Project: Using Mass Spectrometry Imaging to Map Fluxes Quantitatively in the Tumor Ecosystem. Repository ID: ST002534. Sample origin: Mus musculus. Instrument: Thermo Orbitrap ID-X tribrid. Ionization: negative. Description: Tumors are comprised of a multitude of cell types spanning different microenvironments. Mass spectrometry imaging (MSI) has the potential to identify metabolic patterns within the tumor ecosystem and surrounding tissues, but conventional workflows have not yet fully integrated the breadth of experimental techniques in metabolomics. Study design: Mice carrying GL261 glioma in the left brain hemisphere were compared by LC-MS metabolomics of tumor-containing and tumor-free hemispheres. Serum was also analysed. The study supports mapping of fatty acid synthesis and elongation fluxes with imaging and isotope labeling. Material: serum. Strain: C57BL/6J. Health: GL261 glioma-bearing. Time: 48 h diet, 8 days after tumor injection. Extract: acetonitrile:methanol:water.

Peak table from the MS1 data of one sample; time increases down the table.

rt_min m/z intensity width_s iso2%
15.15 156.942 6.3e3 11 -
15.15 92.036 5.4e3 38 -
15.15 93.003 3.1e3 30 -
15.15 129.057 3.0e3 23 -
15.19 572.826 1.5e4 88 -
15.23 80.965 9.7e3 18 -
15.23 135.972 5.6e3 16 -
15.23 659.818 4.2e3 45 -
15.23 581.824 2.9e3 57 -
15.23 332.340 2.7e3 18 -
15.27 255.225 4.0e3 20 -
15.27 157.951 3.5e3 20 -
15.31 174.952 1.3e4 32 -
15.31 92.022 4.9e3 11 -
15.31 135.046 3.8e3 27 -
15.34 746.814 7.9e3 90 -
15.38 724.832 9.2e3 83 -
15.38 462.863 3.8e3 38 -
15.42 374.880 6.4e4 88 -
15.42 80.965 8.8e3 20 -
15.42 726.809 6.5e3 70 -
15.42 255.226 4.1e3 18 -
15.42 538.864 2.9e3 50 -
15.46 330.914 2.7e3 34 -
15.49 78.960 1.3e4 41 -
15.49 326.845 3.5e3 36 -
15.49 493.841 2.8e3 29 -
15.49 736.809 2.7e3 83 -
15.53 156.942 7.0e3 13 -
15.53 647.840 4.2e3 75 -
15.61 174.961 2.9e4 99 -
15.61 227.203 1.1e4 18 -
15.61 116.072 6.4e3 11 -
15.61 107.935 5.7e3 18 -
15.61 88.041 3.7e3 22 -
15.61 272.933 2.7e3 83 -
15.64 549.855 9.5e3 29 -
15.64 135.972 5.6e3 20 -
15.64 350.935 2.8e3 68 -
15.64 158.952 2.7e3 45 -
15.72 274.882 6.1e3 83 -
15.72 461.873 4.3e3 59 -
15.76 272.924 2.5e4 74 -
15.76 637.836 4.1e3 20 -
15.79 550.844 1.3e4 86 -
15.79 560.845 7.5e3 83 -
15.83 93.002 1.3e5 9 -
15.83 526.886 5.1e4 81 -
15.83 648.828 5.2e3 13 -
15.83 493.844 2.9e3 9 -
15.87 96.960 1.1e5 83 -
